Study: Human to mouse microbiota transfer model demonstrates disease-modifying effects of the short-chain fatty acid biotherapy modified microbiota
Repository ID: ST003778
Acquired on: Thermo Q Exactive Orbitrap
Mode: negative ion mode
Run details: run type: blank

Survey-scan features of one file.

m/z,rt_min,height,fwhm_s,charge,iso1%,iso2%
704.7268,14.66,3.0e4,8,-,-,-
521.8068,14.66,2.9e4,14,-,-,-
112.0403,14.66,2.9e4,11,-,-,-
445.8362,14.68,5.8e4,44,-,-,-
423.8467,14.68,5.1e4,30,-,-,-
173.9573,14.68,3.8e4,92,-,-,-
347.8589,14.68,3.6e4,29,-,-,-
601.7657,14.68,3.5e4,15,-,-,-
446.8341,14.68,3.4e4,12,-,-,-
176.8171,14.68,3.0e4,9,-,-,-
259.9195,14.69,8.3e4,27,-,-,-
256.9106,14.69,6.4e4,50,-,-,-
309.8937,14.69,4.8e4,41,-,-,-
457.3319,14.69,3.7e4,23,-,-,-
140.0716,14.69,3.5e4,31,-,-,-
552.7969,14.69,3.5e4,8,-,-,-
194.9298,14.71,6.2e4,59,-,-,-
235.9534,14.71,5.8e4,55,-,-,-
228.4164,14.71,4.5e4,45,-,-,-
351.3682,14.71,4.0e4,41,-,-,-
696.7339,14.71,3.4e4,10,-,-,-
130.0508,14.71,3.3e4,21,-,-,-
474.8328,14.71,3.1e4,6,-,-,-
100.0403,14.71,3.1e4,29,-,-,-
404.8500,14.72,3.6e4,11,-,-,-
113.0356,14.72,3.0e4,24,-,-,-
518.8080,14.72,3.0e4,10,-,-,-
626.7731,14.72,2.9e4,18,-,-,-
431.8308,14.72,2.9e4,6,-,-,-
458.8577,14.72,2.9e4,13,-,-,-
330.8703,14.74,1.2e5,63,-,-,-
475.8133,14.74,6.7e4,46,-,-,-
506.8008,14.74,4.5e4,51,-,-,-
698.7375,14.74,4.4e4,14,-,-,-
100.9924,14.74,4.2e4,30,-,-,-
408.8289,14.74,4.1e4,24,-,-,-
188.9538,14.76,9.0e4,68,-,-,-
362.8532,14.76,6.7e4,86,-,-,-
208.9346,14.76,6.2e4,77,-,-,-
322.8625,14.76,5.3e4,44,-,-,-
